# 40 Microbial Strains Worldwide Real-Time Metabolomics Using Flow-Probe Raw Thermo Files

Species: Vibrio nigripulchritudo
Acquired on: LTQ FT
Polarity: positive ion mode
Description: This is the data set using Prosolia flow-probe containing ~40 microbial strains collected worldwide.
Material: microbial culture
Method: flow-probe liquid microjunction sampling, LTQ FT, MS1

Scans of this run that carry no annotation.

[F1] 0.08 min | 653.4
1. 333.2 0.03
2. 351.2 0.31
3. 352.2 0.12
4. 353.2 0.03
5. 359.3 0.04
6. 360.2 0.03
7. 369.3 0.10
8. 370.3 0.04
9. 377.3 0.67
10. 378.2 0.35
11. 379.2 0.09
12. 395.3 0.24
13. 396.3 0.12
14. 397.3 0.04
15. 616.2 0.03
16. 633.4 1.00
17. 634.4 0.63
18. 635.4 0.17

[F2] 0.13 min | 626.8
1. 333.1 0.05
2. 351.2 0.70
3. 352.2 0.11
4. 369.2 0.22
5. 568.3 0.02
6. 577.9 0.03
7. 590.8 0.04
8. 607.4 1.00
9. 608.4 0.11
10. 609.1 0.04

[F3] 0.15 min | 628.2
1. 334.2 0.04
2. 351.2 0.30
3. 352.2 0.42
4. 353.2 0.05
5. 369.2 0.10
6. 370.2 0.15
7. 371.2 0.06
8. 373.3 0.04
9. 569.0 0.02
10. 607.7 0.04
11. 608.3 1.00
12. 609.4 0.15
13. 610.3 0.03

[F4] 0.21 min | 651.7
1. 263.2 0.04
2. 331.2 0.03
3. 333.3 0.05
4. 335.3 0.04
5. 351.2 0.35
6. 352.2 0.08
7. 359.3 0.12
8. 360.2 0.03
9. 369.2 0.13
10. 375.2 0.04
11. 376.2 0.07
12. 377.2 1.00
13. 378.2 0.17
14. 393.1 0.02
15. 394.2 0.03
16. 395.3 0.32
17. 396.2 0.06
18. 532.7 0.02
19. 535.8 0.03
20. 576.3 0.02
21. 593.7 0.02
22. 604.8 0.02
23. 615.3 0.05
24. 615.9 0.02
25. 632.3 0.21
26. 633.3 0.95
27. 634.3 0.24

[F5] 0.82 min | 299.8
1. 171.0 0.03
2. 180.8 0.04
3. 186.0 0.06
4. 203.1 0.02
5. 230.8 0.02
6. 238.9 0.04
7. 240.8 0.06
8. 243.0 0.05
9. 253.0 0.03
10. 255.1 0.02
11. 256.1 0.05
12. 257.0 0.03
13. 262.8 0.02
14. 271.0 0.04
15. 272.0 0.03
16. 273.0 0.02
17. 280.9 1.00
18. 281.9 0.23
19. 282.9 0.38
20. 283.9 0.05

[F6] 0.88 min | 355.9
1. 266.9 0.34
2. 267.9 0.08
3. 268.9 0.08
4. 284.8 1.00
5. 285.8 0.27
6. 286.8 0.04
7. 337.0 0.02
8. 339.0 0.06

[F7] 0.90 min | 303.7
1. 139.9 0.05
2. 173.9 0.02
3. 176.0 0.02
4. 185.9 0.03
5. 229.9 0.02
6. 232.0 0.04
7. 243.0 0.19
8. 244.0 0.05
9. 244.8 0.09
10. 245.9 0.06
11. 246.9 0.03
12. 256.9 0.04
13. 258.0 0.04
14. 259.0 0.15
15. 260.1 0.09
16. 260.9 0.05
17. 266.9 0.03
18. 273.9 0.09
19. 275.1 0.04
20. 284.9 1.00
21. 286.0 0.23
22. 287.0 0.09

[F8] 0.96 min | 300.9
1. 128.9 0.03
2. 146.9 0.04
3. 170.9 0.05
4. 172.0 0.03
5. 184.9 0.03
6. 186.0 0.11
7. 188.0 0.03
8. 203.0 0.03
9. 226.0 0.09
10. 231.9 0.04
11. 232.9 0.07
12. 239.0 0.03
13. 241.9 0.03
14. 242.8 0.11
15. 243.8 0.09
16. 253.9 0.03
17. 254.9 0.08
18. 256.1 0.10
19. 257.0 0.05
20. 265.0 0.07
21. 271.9 0.08
22. 272.8 0.07
23. 274.0 0.03
24. 281.9 0.38
25. 282.9 1.00
26. 284.0 0.28
27. 284.9 0.05
28. 300.9 0.09

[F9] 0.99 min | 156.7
1. 70.7 0.03
2. 73.8 0.15
3. 96.7 0.04
4. 111.9 1.00
5. 112.9 0.03
6. 114.7 0.05
7. 128.8 0.18
8. 129.7 0.05
9. 138.7 0.04
10. 141.8 0.02

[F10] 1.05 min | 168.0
1. 69.8 0.03
2. 70.8 0.03
3. 78.8 0.11
4. 80.8 0.04
5. 82.9 0.03
6. 84.8 0.13
7. 92.8 0.02
8. 94.9 0.06
9. 96.8 0.04
10. 97.9 0.03
11. 106.9 0.10
12. 108.9 0.09
13. 110.9 0.09
14. 120.9 0.10
15. 121.9 0.03
16. 122.8 0.17
17. 123.9 0.03
18. 124.8 0.10
19. 130.9 0.02
20. 138.9 0.24
21. 139.8 0.15
22. 140.8 0.20
23. 148.8 1.00
24. 149.8 0.40
25. 150.9 0.13
26. 151.9 0.09
27. 152.9 0.11
28. 153.8 0.10

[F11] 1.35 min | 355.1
1. 267.0 0.40
2. 268.0 0.12
3. 269.0 0.09
4. 269.6 0.02
5. 284.9 1.00
6. 285.9 0.65
7. 339.0 0.05

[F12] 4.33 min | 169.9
1. 56.8 0.05
2. 94.9 0.06
3. 100.8 0.05
4. 109.0 0.15
5. 122.9 0.05
6. 125.0 0.03
7. 128.0 0.03
8. 128.9 0.10
9. 141.0 0.31
10. 142.0 0.05
11. 143.0 0.61
12. 150.9 1.00
13. 151.9 0.36
14. 153.0 0.10
15. 154.0 0.30
16. 155.0 0.30
17. 155.9 0.46

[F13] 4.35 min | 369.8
1. 135.9 0.07
2. 139.9 0.12
3. 157.8 0.12
4. 235.0 0.14
5. 250.0 0.09
6. 252.9 0.20
7. 255.9 0.68
8. 256.9 0.26
9. 273.6 0.09
10. 281.0 0.11
11. 298.1 0.15
12. 298.9 0.14
13. 308.9 0.17
14. 309.9 0.18
15. 310.9 0.34
16. 311.9 0.33
17. 312.9 0.09
18. 323.1 0.07
19. 324.2 0.36
20. 325.2 0.18
21. 326.1 0.11
22. 327.1 0.10
23. 332.9 0.11
24. 333.9 0.14
25. 342.0 0.08
26. 350.2 0.12
27. 351.1 1.00
28. 352.1 0.70

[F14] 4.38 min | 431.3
1. 218.9 0.10
2. 312.8 0.10
3. 313.9 0.08
4. 315.0 0.18
5. 340.9 0.10
6. 341.9 0.23
7. 343.0 0.17
8. 358.3 0.11
9. 359.4 0.48
10. 360.1 0.12
11. 360.7 0.31
12. 361.8 0.10
13. 362.8 0.08
14. 369.9 0.10
15. 370.9 0.11
16. 371.9 0.30
17. 372.9 0.22
18. 373.9 0.31
19. 386.1 0.08
20. 387.1 0.14
21. 388.2 0.09
22. 392.9 0.08
23. 394.1 0.13
24. 395.0 0.19
25. 402.1 0.08
26. 412.1 0.56
27. 413.1 1.00
28. 414.1 0.33

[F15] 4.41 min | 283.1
1. 213.9 0.02
2. 264.0 0.07
3. 264.9 0.42
4. 265.9 0.46
5. 266.9 1.00
6. 267.9 0.25
7. 268.9 0.10

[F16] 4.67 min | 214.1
1. 80.8 0.04
2. 82.9 0.03
3. 96.6 0.16
4. 98.6 0.08
5. 115.9 0.06
6. 143.0 0.05
7. 145.0 0.08
8. 153.9 0.10
9. 154.9 0.29
10. 156.0 0.18
11. 157.0 0.11
12. 157.9 0.10
13. 159.0 0.11
14. 159.9 0.03
15. 167.9 0.03
16. 169.0 0.07
17. 169.9 0.07
18. 171.0 0.18
19. 172.0 0.08
20. 173.0 0.07
21. 180.0 0.06
22. 184.9 0.20
23. 186.9 0.12
24. 194.9 0.32
25. 195.9 0.50
26. 196.9 1.00
27. 198.0 0.15
28. 199.1 0.05

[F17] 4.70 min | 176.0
1. 59.8 0.36
2. 73.8 0.35
3. 80.8 0.07
4. 92.9 0.05
5. 94.9 0.05
6. 98.8 0.04
7. 104.8 0.13
8. 107.0 0.03
9. 115.8 0.27
10. 116.9 0.03
11. 118.8 0.39
12. 120.0 0.04
13. 121.0 0.03
14. 129.9 0.22
15. 130.9 0.06
16. 131.8 0.21
17. 132.9 0.53
18. 133.9 0.04
19. 134.9 0.04
20. 146.9 0.51
21. 148.0 0.11
22. 148.9 0.05
23. 149.9 0.03
24. 156.9 1.00
25. 157.9 0.84
26. 158.9 0.23
27. 159.8 0.11
28. 161.0 0.04

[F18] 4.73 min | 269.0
1. 150.9 0.04
2. 169.0 0.03
3. 250.0 0.04
4. 251.0 0.10
5. 251.9 0.10
6. 252.9 1.00
7. 253.9 0.22
8. 254.8 0.51
9. 255.9 0.12
10. 256.8 0.04

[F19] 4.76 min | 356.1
1. 266.9 0.31
2. 267.9 0.07
3. 268.9 0.09
4. 284.8 1.00
5. 285.8 0.23
6. 286.8 0.11
7. 339.0 0.05

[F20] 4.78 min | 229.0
1. 70.7 0.07
2. 84.9 0.07
3. 88.9 0.36
4. 100.9 0.08
5. 102.8 0.51
6. 104.9 0.08
7. 116.9 0.21
8. 120.9 0.05
9. 130.9 0.13
10. 131.9 0.15
11. 135.0 0.05
12. 139.0 0.05
13. 145.0 0.11
14. 149.0 0.05
15. 150.8 0.36
16. 157.9 0.12
17. 158.9 0.17
18. 167.1 0.04
19. 173.1 0.20
20. 175.8 0.04
21. 187.0 0.12
22. 200.9 0.10
23. 209.0 0.05
24. 209.9 0.54
25. 210.9 1.00
26. 211.9 0.27
27. 212.8 0.18
28. 228.9 0.09

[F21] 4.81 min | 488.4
1. 318.2 0.03
2. 358.1 0.02
3. 369.9 0.04
4. 370.8 0.03
5. 371.9 0.06
6. 372.6 0.03
7. 373.9 0.02
8. 384.1 0.06
9. 400.9 0.54
10. 401.8 0.03
11. 413.2 0.33
12. 414.2 0.08
13. 418.2 0.18
14. 418.8 0.08
15. 419.9 0.02
16. 428.0 0.03
17. 429.1 0.07
18. 430.0 0.09
19. 431.1 0.07
20. 441.9 0.02
21. 445.2 0.02
22. 450.9 0.03
23. 451.9 0.15
24. 453.1 0.10
25. 459.1 0.03
26. 469.2 0.17
27. 470.2 1.00
28. 471.3 0.32

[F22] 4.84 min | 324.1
1. 140.0 0.19
2. 153.9 0.08
3. 155.9 0.05
4. 194.0 0.26
5. 195.0 0.12
6. 206.9 0.15
7. 208.0 0.07
8. 208.9 0.09
9. 211.0 0.09
10. 223.0 0.09
11. 252.0 0.06
12. 256.8 0.10
13. 263.0 0.07
14. 264.9 0.10
15. 265.9 0.50
16. 266.9 0.11
17. 279.1 0.12
18. 280.0 0.13
19. 281.1 0.13
20. 283.5 0.07
21. 287.1 0.08
22. 293.0 0.09
23. 296.1 0.05
24. 297.1 0.06
25. 305.0 1.00
26. 306.0 0.75
27. 307.0 0.52
28. 308.2 0.11

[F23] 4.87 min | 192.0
1. 62.8 0.03
2. 73.9 0.03
3. 94.9 0.06
4. 106.9 0.03
5. 108.9 0.06
6. 120.9 0.10
7. 133.0 0.02
8. 134.9 0.13
9. 144.9 0.02
10. 149.0 0.09
11. 162.9 0.07
12. 172.9 0.16
13. 173.8 1.00
14. 174.8 0.29
15. 175.9 0.02

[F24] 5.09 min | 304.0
1. 112.7 0.03
2. 139.9 0.11
3. 173.9 0.03
4. 175.0 0.03
5. 175.9 0.06
6. 185.9 0.06
7. 214.1 0.02
8. 229.9 0.04
9. 232.0 0.05
10. 243.0 0.39
11. 244.0 0.12
12. 244.8 0.15
13. 245.9 0.07
14. 246.9 0.04
15. 257.1 0.02
16. 258.0 0.05
17. 259.0 0.30
18. 260.1 0.11
19. 260.8 0.17
20. 261.9 0.04
21. 266.9 0.04
22. 267.9 0.03
23. 273.9 0.11
24. 274.9 0.07
25. 276.9 0.02
26. 284.9 1.00
27. 286.0 0.29
28. 287.0 0.19

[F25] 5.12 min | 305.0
1. 139.9 0.55
2. 173.9 0.14
3. 175.8 0.38
4. 190.9 0.13
5. 201.9 0.09
6. 206.0 0.13
7. 209.0 0.19
8. 229.8 0.13
9. 231.9 0.13
10. 244.0 0.40
11. 245.0 0.29
12. 245.8 0.37
13. 246.9 0.16
14. 258.9 0.10
15. 260.0 0.32
16. 261.1 0.29
17. 262.0 0.21
18. 262.9 0.10
19. 268.0 0.11
20. 269.0 0.10
21. 274.0 0.40
22. 276.0 0.19
23. 277.9 0.11
24. 280.0 0.10
25. 285.9 0.86
26. 287.0 1.00
27. 287.9 0.98
28. 288.9 0.19

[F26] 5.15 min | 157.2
1. 104.8 0.06
2. 110.8 0.02
3. 114.8 0.30
4. 128.8 1.00
5. 129.8 0.04
6. 132.9 0.06
7. 138.8 0.19
8. 140.9 0.05
9. 141.8 0.09
10. 142.9 0.04

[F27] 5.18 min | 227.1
1. 171.0 0.02
2. 208.8 1.00
3. 209.9 0.17
4. 210.8 0.52
5. 211.8 0.15
6. 212.8 0.22

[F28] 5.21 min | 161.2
1. 80.8 0.04
2. 90.9 0.03
3. 104.9 0.30
4. 105.9 0.02
5. 118.8 0.51
6. 119.9 0.03
7. 130.9 0.03
8. 132.0 0.03
9. 132.9 1.00
10. 133.8 0.09
11. 142.9 0.10
12. 143.9 0.03
13. 145.0 0.10
14. 146.0 0.07
15. 147.0 0.03
